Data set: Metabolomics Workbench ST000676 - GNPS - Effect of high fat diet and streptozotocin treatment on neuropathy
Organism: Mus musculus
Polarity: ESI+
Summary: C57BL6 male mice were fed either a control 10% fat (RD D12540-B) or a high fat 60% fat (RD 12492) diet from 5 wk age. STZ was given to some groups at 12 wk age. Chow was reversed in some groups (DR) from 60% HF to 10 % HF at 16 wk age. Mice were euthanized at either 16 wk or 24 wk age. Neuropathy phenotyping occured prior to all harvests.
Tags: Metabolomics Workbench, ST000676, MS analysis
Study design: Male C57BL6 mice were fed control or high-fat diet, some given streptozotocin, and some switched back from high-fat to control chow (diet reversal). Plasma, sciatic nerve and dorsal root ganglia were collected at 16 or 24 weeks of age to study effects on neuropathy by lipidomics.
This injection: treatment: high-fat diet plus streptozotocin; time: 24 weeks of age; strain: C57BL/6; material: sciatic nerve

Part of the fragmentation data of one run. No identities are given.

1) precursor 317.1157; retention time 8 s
<mz>317.115 256.963 98.975 300.262 257.960 274.963 258.250 59.061 88.112 282.201 281.251 254.209 282.247 299.210 298.956 272.225 142.088 216.129</mz>
<intensity>100 36 5 4 3 3 3 3 3 2 2 2 1 1 1 1 1 1</intensity>

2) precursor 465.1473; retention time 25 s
<mz>300.946 136.939 218.942 284.972 202.967 301.140 382.947 120.965 366.975 186.994</mz>
<intensity>100 60 41 32 20 15 12 6 5 4</intensity>

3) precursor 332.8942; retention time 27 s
<mz>136.939 234.916 332.892 251.071 168.947 251.115 251.126 315.128 251.094 315.154 104.991 273.137 270.938 235.012 176.874 251.045 297.209 120.964</mz>
<intensity>100 95 42 6 6 5 4 4 4 3 3 3 3 3 3 3 3 3</intensity>

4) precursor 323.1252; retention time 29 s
<mz>262.977 96.925 278.980 265.120 233.153 306.173 59.062 160.896 104.993 263.057 180.968 178.870 305.117 277.136 176.872 305.137 263.124 136.969</mz>
<intensity>100 57 30 28 28 24 22 19 19 18 18 18 16 15 15 12 11 11</intensity>

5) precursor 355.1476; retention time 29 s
<mz>355.152 273.105 294.938 128.954 273.153 273.121 176.873 199.067 337.247 59.063 295.179 218.068 338.219 310.224 107.082 295.146 295.243 295.085</mz>
<intensity>100 14 13 13 9 6 6 5 5 5 4 3 3 3 3 3 3 3</intensity>

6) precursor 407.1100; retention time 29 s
<mz>390.190 407.109 347.086 105.071 106.074 389.174 121.066 122.069 389.193 269.125 270.132 372.190 107.076 180.966 325.145 136.977 160.904 303.142</mz>
<intensity>100 29 16 13 9 8 8 8 8 7 4 4 3 3 3 3 3 3</intensity>

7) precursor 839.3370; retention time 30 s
<mz>453.166 425.135 839.340</mz>
<intensity>100 53 18</intensity>

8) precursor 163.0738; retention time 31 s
<mz>105.033 163.075 77.040 51.026 121.066 115.051 145.063</mz>
<intensity>100 88 52 5 3 3 3</intensity>

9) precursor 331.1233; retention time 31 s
<mz>331.125 271.103 104.993 296.231 314.154 314.244 149.024 278.220 98.984 313.216 178.083 264.168 150.026 254.993 176.986 205.083 91.055 92.059</mz>
<intensity>100 92 77 45 38 19 13 10 10 8 8 8 8 8 8 7 7 6</intensity>

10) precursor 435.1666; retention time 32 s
<mz>418.221 435.168 229.002 119.086 120.089 417.223 183.043 165.032 136.084 135.081 379.111 390.187 121.092 284.141 147.020 117.008 417.167 282.141</mz>
<intensity>100 79 25 18 15 10 10 8 8 8 6 5 4 4 3 3 3 3</intensity>

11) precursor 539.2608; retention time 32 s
<mz>261.110 125.107 539.267 454.170 301.137</mz>
<intensity>100 14 9 3 2</intensity>

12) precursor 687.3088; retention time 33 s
<mz>409.163 437.197 425.133</mz>
<intensity>100 24 2</intensity>

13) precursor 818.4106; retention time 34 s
<mz>415.211 432.237 387.179 818.409 404.206 119.086 281.137 135.080 267.122</mz>
<intensity>100 55 32 29 21 10 7 3 3</intensity>

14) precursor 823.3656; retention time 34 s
<mz>437.192 823.363 409.161</mz>
<intensity>100 32 26</intensity>

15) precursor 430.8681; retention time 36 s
<mz>133.065 297.134 279.123 119.086 414.211 415.226 415.204 151.074 413.189 281.142 329.002 413.212 105.070 147.066 414.191 135.084 129.053</mz>
<intensity>100 92 19 9 5 5 5 5 5 4 4 3 3 2 2 2 2</intensity>

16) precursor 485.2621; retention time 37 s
<mz>485.264 71.062 425.133 468.365 283.173 450.351 133.083 284.184 263.051 239.148 425.005 119.087 450.326 124.984 221.054 219.034 245.046</mz>
<intensity>100 29 5 4 3 2 1 1 1 1 1 1 1 1 1 1 1</intensity>

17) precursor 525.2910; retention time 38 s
<mz>111.092 525.293 111.054</mz>
<intensity>100 95 3</intensity>

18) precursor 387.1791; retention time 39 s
<mz>105.071 331.130 175.013 121.064 267.120 275.066 147.066 231.080 281.101 129.054 93.070 69.035 133.065 227.046 119.051 83.051 369.169 369.203</mz>
<intensity>100 80 28 16 9 8 5 5 4 3 3 3 3 3 2 2 2 2</intensity>

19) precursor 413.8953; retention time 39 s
<mz>119.083 263.131 279.121 379.288 135.083 133.063 88.111 134.068 129.052 119.093 69.034 133.076 361.272</mz>
<intensity>100 46 42 37 36 36 29 22 21 21 16 14 12</intensity>

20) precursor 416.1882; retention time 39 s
<mz>119.085 120.089 135.080 136.084 282.142 107.086 133.064 281.138 398.203 296.121 91.055 117.070</mz>
<intensity>100 72 14 8 5 3 3 3 3 3 3 3</intensity>

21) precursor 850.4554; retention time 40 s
<mz>850.452 417.216 416.211 418.220 434.243 435.246 433.239 415.213 437.192 419.222 432.237 436.246 119.086 120.088 438.197 577.515 281.135 283.141</mz>
<intensity>100 79 61 53 45 37 35 28 24 22 15 15 11 7 6 5 4 3</intensity>

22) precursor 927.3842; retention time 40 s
<mz>513.178 927.382 867.360 453.157</mz>
<intensity>100 57 24 6</intensity>

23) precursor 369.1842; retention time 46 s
<mz>313.120 369.183 257.055 83.050 175.015 227.047 351.278 352.278</mz>
<intensity>100 73 10 9 6 3 2 2</intensity>

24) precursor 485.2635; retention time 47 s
<mz>485.267 71.062 468.360 88.111 284.184 468.138 425.130 450.356 325.080 133.089 151.100 468.293 283.193 119.090 99.091 429.292</mz>
<intensity>100 32 3 2 1 1 1 1 1 1 1 1 1 1 1 1</intensity>

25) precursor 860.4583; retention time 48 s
<mz>429.227 446.252 415.212 675.628 432.237 119.085 133.102 295.150 281.140 726.307 592.251 726.340 473.269 857.644 437.198</mz>
<intensity>100 67 27 16 12 6 3 3 3 3 2 2 2 2 2</intensity>

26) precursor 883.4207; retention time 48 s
<mz>469.216 883.416 437.193 468.190 467.180</mz>
<intensity>100 66 33 3 2</intensity>

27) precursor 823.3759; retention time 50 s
<mz>437.194 823.380 409.171 438.199 408.185 439.204</mz>
<intensity>100 71 30 4 3 3</intensity>

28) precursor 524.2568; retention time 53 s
<mz>451.163 524.258 395.099 331.129 507.225 387.191 433.154 377.088</mz>
<intensity>100 29 15 9 9 7 7 4</intensity>

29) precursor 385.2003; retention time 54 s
<mz>133.064 251.127 385.201 105.071 119.086 325.175</mz>
<intensity>100 67 19 4 2 2</intensity>

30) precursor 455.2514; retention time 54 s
<mz>455.253 59.063 420.340 453.724 397.319 239.148 283.275</mz>
<intensity>100 23 1 1 1 1 1</intensity>

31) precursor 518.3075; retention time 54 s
<mz>415.210 518.310 501.286 119.085 135.079 281.135 297.133 103.086 165.077 133.065 501.214 102.129 104.070 104.108</mz>
<intensity>100 88 73 36 11 8 6 4 4 3 3 3 3 2</intensity>

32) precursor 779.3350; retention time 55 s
<mz>437.194 365.135 779.337</mz>
<intensity>100 75 41</intensity>

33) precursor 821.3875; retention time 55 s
<mz>437.193 407.184 821.387 479.241 453.168</mz>
<intensity>100 74 53 3 2</intensity>

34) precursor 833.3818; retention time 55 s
<mz>419.181 833.384 437.192 419.304 773.432 773.388 418.293</mz>
<intensity>100 44 32 3 3 2 2</intensity>

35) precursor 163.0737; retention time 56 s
<mz>105.033 163.076 77.039 51.027</mz>
<intensity>100 87 45 6</intensity>

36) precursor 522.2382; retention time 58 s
<mz>505.222 449.151 393.083 385.165 105.070 265.106 337.024 119.050 337.274 88.113 437.198 399.143 260.993 460.174 381.122</mz>
<intensity>100 80 32 16 15 12 7 7 5 5 5 4 3 2 2</intensity>

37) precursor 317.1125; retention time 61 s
<mz>282.251 300.260 317.115 281.246 256.966 264.239 257.265 246.228 299.258 256.263 134.105 299.208 124.121 119.082 81.072</mz>
<intensity>100 55 36 14 12 9 9 6 5 3 3 3 2 2 2</intensity>

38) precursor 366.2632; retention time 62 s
<mz>88.113 366.266 279.097 88.079</mz>
<intensity>100 34 4 3</intensity>

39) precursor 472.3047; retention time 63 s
<mz>427.213 88.114 119.086 303.154 283.283 133.065 455.349 455.319 153.089 455.239 454.322 437.231 423.242 455.273 102.131 74.098 263.199 395.196</mz>
<intensity>100 55 45 20 19 17 14 11 11 9 9 8 8 8 7 7 7 6</intensity>

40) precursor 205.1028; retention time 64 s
<mz>149.023 121.029 65.041 145.007 187.149 118.082 96.093 142.095 170.967</mz>
<intensity>100 13 5 4 3 3 3 2 2</intensity>

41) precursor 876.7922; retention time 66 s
<mz>876.798 577.519 603.533 691.648 575.493 602.523 576.508 690.646 579.522 372.305 859.788 480.237 578.535 578.509</mz>
<intensity>100 33 20 13 3 2 2 2 2 2 2 1 1 1</intensity>

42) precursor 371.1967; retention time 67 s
<mz>371.195 59.062 157.102 185.133 268.980 268.264 129.054 354.371 289.181 353.279 203.140 133.060 166.952 145.102 159.015 221.145 159.114 354.268</mz>
<intensity>100 70 9 8 5 5 4 4 3 3 3 3 3 3 3 2 2 2</intensity>

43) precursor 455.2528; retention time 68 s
<mz>455.253 59.062 314.240 337.209 88.112 438.359</mz>
<intensity>100 36 2 1 1 1</intensity>

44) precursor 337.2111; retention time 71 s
<mz>59.063 337.214 133.063 187.110 159.116 279.086 119.088 216.955 234.950</mz>
<intensity>100 96 12 8 5 4 4 3 2</intensity>

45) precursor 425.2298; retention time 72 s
<mz>133.065 291.159 187.110 159.115 233.113 249.112 379.232 141.092 275.165 177.135 135.082 119.087 151.077 169.095 177.120 99.044 364.967 337.190</mz>
<intensity>100 81 38 34 17 15 13 12 11 9 9 7 7 7 7 7 5 4</intensity>

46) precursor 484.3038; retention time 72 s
<mz>467.356 484.311 88.113 89.062 327.194 177.110 133.086 272.266 229.217 273.253 119.086 102.128 85.103 337.291 327.211 239.143 283.183 88.076</mz>
<intensity>100 96 63 15 11 9 8 7 6 5 5 5 4 4 4 4 4 3</intensity>

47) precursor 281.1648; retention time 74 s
<mz>151.027 150.025 149.023 281.166 207.092 206.090 205.084 133.066 135.079 263.236 121.028 84.080 123.032 122.030 221.064 57.072</mz>
<intensity>100 90 60 39 15 7 4 4 3 3 3 2 2 2 2 2</intensity>

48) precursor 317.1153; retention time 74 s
<mz>317.113 282.252 256.962 300.262 264.237 246.228 282.183 281.252 123.115 257.968 282.212 111.118 275.158 256.255 236.240 98.979 67.057 176.150</mz>
<intensity>100 23 16 15 10 6 4 4 4 3 3 2 2 2 2 2 2 2</intensity>

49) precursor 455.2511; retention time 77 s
<mz>455.251 59.063 119.086 438.357 279.125 283.177 438.332 397.198 395.158 133.066 350.945 284.184 337.203 420.254</mz>
<intensity>100 27 16 2 2 2 2 2 2 2 1 1 1 1</intensity>

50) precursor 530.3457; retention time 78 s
<mz>530.339 88.114 389.270 470.171 415.211 119.086 249.105 269.221 88.084 59.062 358.315 103.037 203.178 339.278 513.267 157.053 341.286 133.096</mz>
<intensity>100 25 23 6 2 2 2 2 1 1 1 1 1 1 1 1 1 1</intensity>

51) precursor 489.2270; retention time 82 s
<mz>489.222 59.063 472.275 416.217 250.115 119.087 249.111 133.065 120.087 415.207 309.180 282.147 141.092 232.107 310.177 105.071 291.155 134.064</mz>
<intensity>100 25 15 6 6 5 4 3 2 2 2 2 2 1 1 1 1 1</intensity>

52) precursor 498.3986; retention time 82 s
<mz>498.395 327.202 481.367 133.085 177.114 89.059 243.230 372.978 496.828 438.193 496.814 221.136 265.162 319.191 437.167 283.185 326.186 287.251</mz>
<intensity>100 25 16 5 4 3 2 2 1 1 1 1 1 1 1 1 1 1</intensity>

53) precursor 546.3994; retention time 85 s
<mz>546.393 529.368 184.072 403.229 485.201 291.231 247.205 459.243 133.086 528.342 487.235 185.073 529.258 335.251 207.999 89.061 441.235 177.112</mz>
<intensity>100 27 11 6 6 5 4 3 3 2 2 2 2 2 2 2 2 2</intensity>

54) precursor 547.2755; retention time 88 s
<mz>547.274 530.379 59.062 119.085 184.072 383.135 404.233 291.227 292.230 529.329 425.158 133.089 417.157 185.080 529.377 486.205 427.165 530.275</mz>
<intensity>100 12 7 6 4 2 2 2 2 2 2 1 1 1 1 1 1 1</intensity>

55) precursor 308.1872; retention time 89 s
<mz>267.162 273.148 285.172 291.262 273.220 235.172 291.171 291.200 252.204 183.069 185.146 291.246 252.178</mz>
<intensity>100 9 7 4 4 4 3 3 3 3 3 2 2</intensity>

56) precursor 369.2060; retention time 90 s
<mz>369.210 268.165 119.086 267.166 309.198 328.220 351.327 202.135 59.062 327.211 164.956 266.983 201.122 133.064 327.075 301.143 333.283 105.068</mz>
<intensity>100 49 25 14 13 8 6 6 5 5 4 4 4 4 4 3 3 3</intensity>

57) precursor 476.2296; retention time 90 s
<mz>431.173 476.223 313.270 433.236 441.327 164.008 59.064 319.041 431.214 459.288 120.962 435.157 432.130 459.260 267.152 377.292 364.164 163.119</mz>
<intensity>100 45 38 33 14 14 9 8 7 7 6 5 5 5 4 3 3 3</intensity>

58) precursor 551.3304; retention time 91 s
<mz>301.139 273.178 534.295 507.193 508.252 534.251 119.085 491.165 508.284 429.178 493.311 491.269 490.247 137.070 534.270 120.085 322.983 310.132</mz>
<intensity>100 49 18 13 13 7 7 5 4 3 3 3 3 3 2 2 2 2</intensity>

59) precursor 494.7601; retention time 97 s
<mz>435.168 462.299 477.214 478.211 353.270 229.004 216.060 463.287 436.165 444.286 354.272 165.030 290.285 431.169 463.744 308.298 436.190 183.047</mz>
<intensity>100 76 55 49 45 36 29 25 14 13 13 11 11 10 9 8 8 8</intensity>

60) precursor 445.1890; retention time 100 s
<mz>445.187 389.130 223.051 85.029 333.065 279.112 271.209 59.063 257.030 159.080 144.105 335.172 177.078 241.195 239.030 428.265 297.130</mz>
<intensity>100 17 6 5 4 4 3 3 2 2 1 1 1 1 1 1 1</intensity>

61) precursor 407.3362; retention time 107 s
<mz>239.151 347.186 133.082 88.113 347.139 129.102 242.992 407.334 390.290 389.354 133.095 195.120 347.130 347.214 149.026 180.068 129.054 155.009</mz>
<intensity>100 48 35 25 23 20 15 15 15 15 14 14 14 14 14 13 11 9</intensity>

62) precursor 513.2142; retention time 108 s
<mz>457.151 513.212 250.984 327.203 328.199 496.393 393.176</mz>
<intensity>100 63 12 3 3 2 2</intensity>

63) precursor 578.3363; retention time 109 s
<mz>518.253 457.202 578.344 88.113 533.297 435.163 300.291 321.208 413.192 475.205 119.086 192.958</mz>
<intensity>100 90 53 7 3 3 3 2 2 2 2 2</intensity>

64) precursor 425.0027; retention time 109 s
<mz>239.148 408.337 240.153 407.338 133.085 89.060 177.110 90.063 151.093 85.029 195.121 134.096 221.135 152.100 178.118</mz>
<intensity>100 60 44 31 23 21 7 5 4 3 3 3 3 2 2</intensity>

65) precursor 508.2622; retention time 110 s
<mz>367.284 435.168 491.231 229.001</mz>
<intensity>100 12 10 6</intensity>

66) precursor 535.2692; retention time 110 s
<mz>535.268 518.262 59.062 119.086 533.563 120.090 377.091 477.232 477.212 461.178 264.136</mz>
<intensity>100 15 13 2 2 1 1 1 1 1 1</intensity>

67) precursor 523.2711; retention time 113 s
<mz>184.073 505.347 185.076 104.108 340.292 105.111 521.695 124.999 59.063 86.097 446.277 504.346 258.109</mz>
<intensity>100 58 29 23 6 6 6 4 4 4 3 3 3</intensity>

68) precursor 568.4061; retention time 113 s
<mz>510.357 184.073 568.405 507.230 481.304</mz>
<intensity>100 30 14 4 3</intensity>

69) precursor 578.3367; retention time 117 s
<mz>578.334 518.253 457.203 88.112 282.277 300.289 435.169 533.281 475.207 321.212 119.084 519.266 517.161 192.959 449.156</mz>
<intensity>100 62 58 19 12 9 8 5 3 2 2 2 1 1 1</intensity>

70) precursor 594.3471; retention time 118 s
<mz>594.354 497.088 535.283 534.242 553.144 534.210 435.179 435.158 436.171 472.186 183.040 553.106 184.073 577.401 104.108 480.348 457.190 553.163</mz>
<intensity>100 32 17 9 7 4 4 4 3 2 2 2 2 2 2 2 2 1</intensity>

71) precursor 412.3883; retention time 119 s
<mz>412.393 59.063 395.242 352.328 324.342 308.336 395.311 394.315 395.388 85.034 69.068 100.115</mz>
<intensity>100 45 10 10 8 7 6 6 4 3 3 2</intensity>

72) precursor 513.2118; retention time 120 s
<mz>457.151 513.210 184.074 495.350 185.075 186.078</mz>
<intensity>100 48 5 4 4 3</intensity>

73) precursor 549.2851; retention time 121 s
<mz>532.277 119.085 59.063 120.089 398.203 263.127 490.236 412.182 489.218 133.064 264.131 531.277 397.200 377.091</mz>
<intensity>100 19 8 7 7 5 5 4 4 4 3 3 3 2</intensity>

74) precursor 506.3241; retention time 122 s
<mz>489.218 377.093 433.156 321.030 147.021 365.307 335.176</mz>
<intensity>100 90 51 31 7 5 2</intensity>
